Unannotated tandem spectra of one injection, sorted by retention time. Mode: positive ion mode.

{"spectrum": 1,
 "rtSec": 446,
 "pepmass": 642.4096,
 "ions": [[117.0955,4],[131.0747,6],[321.2421,3],[343.2256,4],[346.2732,6],[357.2337,3],[606.3997,10],[606.8998,7],[607.4001,3],[642.4084,100]]}

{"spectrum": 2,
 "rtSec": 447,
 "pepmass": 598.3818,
 "ions": [[117.0943,3],[131.0736,4],[175.1370,2],[299.2615,2],[562.3713,11],[562.8745,5],[563.3754,3],[569.3763,2],[569.8808,2],[598.3813,100]]}

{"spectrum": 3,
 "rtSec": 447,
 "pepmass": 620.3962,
 "ions": [[117.0959,3],[131.0735,4],[175.1365,2],[321.2441,2],[584.3848,6],[584.8857,4],[585.3906,2],[591.3918,3],[591.8920,2],[620.3950,100]]}

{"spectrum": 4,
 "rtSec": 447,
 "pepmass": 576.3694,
 "ions": [[117.0955,2],[131.0745,7],[175.1370,3],[540.3580,14],[540.8603,9],[541.3633,3],[547.3647,1],[573.3634,1],[574.3630,1],[576.3697,100]]}

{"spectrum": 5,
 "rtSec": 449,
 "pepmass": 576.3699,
 "ions": [[117.0952,3],[131.0741,1],[175.1372,2],[375.1990,2],[540.3582,4],[540.8609,3],[541.3596,1],[547.3713,2],[547.8685,1],[576.3688,100]]}

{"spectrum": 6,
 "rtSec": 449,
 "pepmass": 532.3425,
 "ions": [[131.0741,7],[389.2421,2],[403.2327,2],[496.3318,44],[496.8337,28],[497.3373,6],[532.3425,100]]}

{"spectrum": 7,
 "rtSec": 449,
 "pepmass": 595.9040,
 "ions": [[103.0422,51],[117.0948,100],[131.0727,47],[175.1352,57],[419.2274,69],[562.3724,85],[562.8737,53],[569.3777,91],[569.8837,46],[592.3921,50]]}

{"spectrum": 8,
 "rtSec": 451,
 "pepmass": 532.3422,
 "ions": [[131.0755,6],[496.3321,43],[496.8342,22],[497.3351,8],[497.8409,3],[532.3422,100]]}

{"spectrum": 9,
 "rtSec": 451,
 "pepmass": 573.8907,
 "ions": [[103.0424,53],[117.0955,71],[131.0738,71],[375.1996,65],[433.2439,80],[491.2857,48],[540.3604,100],[540.8607,51],[547.3655,82],[549.3237,59]]}

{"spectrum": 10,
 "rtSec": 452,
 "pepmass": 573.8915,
 "ions": [[117.0956,54],[175.1380,74],[375.2031,52],[491.2853,61],[540.3611,72],[540.8629,58],[547.3655,100],[547.8640,57],[570.3824,82],[570.8815,62]]}

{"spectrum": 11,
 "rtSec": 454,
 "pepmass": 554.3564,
 "ions": [[117.0579,1],[117.0959,2],[131.0734,2],[175.1361,2],[389.2173,2],[518.3474,2],[518.8456,1],[525.3546,4],[525.8546,3],[554.3560,100]]}

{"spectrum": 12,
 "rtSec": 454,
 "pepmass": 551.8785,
 "ions": [[117.0959,43],[175.1357,30],[313.2037,23],[389.2198,41],[389.2507,31],[447.2570,33],[518.3484,35],[518.8334,21],[525.3552,100],[525.8558,52]]}

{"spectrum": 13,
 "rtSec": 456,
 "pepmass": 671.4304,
 "ions": [[117.0959,5],[131.0747,5],[175.1369,2],[279.2374,2],[635.4207,5],[635.9175,3],[636.4179,1],[642.4278,2],[668.4247,1],[671.4283,100]]}

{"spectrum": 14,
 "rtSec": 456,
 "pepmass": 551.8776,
 "ions": [[115.0797,31],[117.0944,64],[131.0752,49],[175.1381,44],[389.2118,34],[505.3031,49],[518.3460,48],[518.8464,29],[525.3546,100],[525.8513,63]]}

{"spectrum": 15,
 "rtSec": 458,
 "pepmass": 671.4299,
 "ions": [[117.0946,4],[131.0751,3],[175.1370,4],[233.1779,2],[348.2893,4],[449.2376,2],[635.4188,2],[635.9275,2],[642.4257,3],[671.4295,100]]}

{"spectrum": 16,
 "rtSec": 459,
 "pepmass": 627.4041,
 "ions": [[103.0433,1],[117.0956,3],[131.0749,1],[175.1371,2],[419.2270,1],[591.3947,1],[593.3535,1],[598.4019,1],[598.9019,2],[627.4036,100]]}

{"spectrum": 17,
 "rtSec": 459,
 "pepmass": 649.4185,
 "ions": [[117.0951,4],[131.0734,2],[175.1374,3],[335.2590,5],[471.3838,2],[613.4074,2],[620.4171,2],[637.3778,2],[647.4406,2],[649.4161,100]]}

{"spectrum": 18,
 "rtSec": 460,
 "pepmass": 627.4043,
 "ions": [[117.0945,4],[175.1379,3],[313.1996,1],[361.1878,2],[419.2240,2],[477.2703,2],[535.3128,2],[591.8965,1],[598.3997,2],[627.4042,100]]}

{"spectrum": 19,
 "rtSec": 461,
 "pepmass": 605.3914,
 "ions": [[103.0429,1],[117.0949,3],[165.0946,6],[175.1364,2],[375.2025,1],[433.2429,2],[491.2828,2],[576.3879,2],[603.4099,1],[605.3912,100]]}

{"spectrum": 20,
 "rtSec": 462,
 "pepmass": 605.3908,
 "ions": [[103.0440,2],[117.0963,3],[165.0961,4],[175.1364,3],[375.1990,2],[569.3765,2],[576.3879,3],[576.8860,2],[603.4137,2],[605.3896,100]]}

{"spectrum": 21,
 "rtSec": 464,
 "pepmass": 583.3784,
 "ions": [[99.0840,1],[117.0946,3],[175.1365,2],[389.2238,1],[447.2589,2],[505.3041,2],[547.3674,2],[554.3758,5],[554.8759,3],[583.3768,100]]}

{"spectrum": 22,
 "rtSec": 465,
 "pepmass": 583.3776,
 "ions": [[117.0581,2],[117.0953,3],[175.1370,2],[389.2193,2],[447.2613,2],[505.2960,1],[554.3752,6],[554.8807,3],[563.3401,2],[583.3768,100]]}

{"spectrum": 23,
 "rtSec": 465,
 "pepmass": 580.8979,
 "ions": [[117.0959,66],[175.1377,52],[331.1797,27],[389.2171,27],[447.2604,37],[505.3009,30],[554.3759,100],[554.8759,68],[577.3892,25],[577.8862,22]]}

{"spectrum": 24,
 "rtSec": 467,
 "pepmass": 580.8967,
 "ions": [[117.0592,29],[117.0946,76],[175.1384,46],[389.2181,37],[447.2575,39],[505.2979,27],[554.3719,100],[554.8750,45],[555.3735,25],[577.3845,34]]}

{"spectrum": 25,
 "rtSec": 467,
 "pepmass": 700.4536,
 "ions": [[99.0836,2],[117.0946,5],[131.0752,2],[175.1373,3],[389.2554,2],[449.2377,2],[664.4367,2],[664.9407,2],[681.3970,2],[700.4502,100]]}

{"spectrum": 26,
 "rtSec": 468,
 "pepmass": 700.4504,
 "ions": [[117.0957,6],[131.0751,1],[175.1359,3],[186.1270,2],[233.1760,2],[389.2529,2],[565.3264,2],[671.4546,2],[681.4000,2],[700.4493,100]]}

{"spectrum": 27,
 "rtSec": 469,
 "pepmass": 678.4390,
 "ions": [[103.0432,1],[117.0956,7],[131.0754,1],[175.1372,5],[233.1779,2],[347.1677,2],[405.2107,1],[642.4309,2],[675.4380,2],[678.4370,100]]}

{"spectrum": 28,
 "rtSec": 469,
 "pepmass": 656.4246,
 "ions": [[117.0948,4],[131.0734,2],[175.1385,3],[361.1896,1],[419.2260,2],[535.3077,1],[620.4135,3],[627.4238,1],[651.3965,2],[656.4237,100]]}

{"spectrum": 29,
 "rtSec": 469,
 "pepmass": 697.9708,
 "ions": [[115.0801,15],[117.0959,48],[175.1369,33],[233.1765,16],[389.2564,15],[664.4366,15],[681.4036,19],[693.9668,20],[694.4648,100],[694.9639,46]]}

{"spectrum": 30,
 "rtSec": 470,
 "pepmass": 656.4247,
 "ions": [[117.0950,4],[175.1365,2],[361.1872,2],[389.2534,1],[419.2283,1],[535.3126,2],[593.3503,1],[627.4216,2],[651.3911,1],[656.4246,100]]}

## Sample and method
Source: Mus musculus
MS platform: impact
Method: LC-MS C18 positive ESI, maXis Impact
Health: Chagas disease (infected)
Extract: 50% methanol
Infection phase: post
Latitude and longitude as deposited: 32.84 N, 117.26 W
Material: feces
Treatment: Trypanosoma cruzi infection (CL+Luc)
Time: day 28 post-infection
Keywords: Chagas, fecal, Trypanosoma cruzi
Accession: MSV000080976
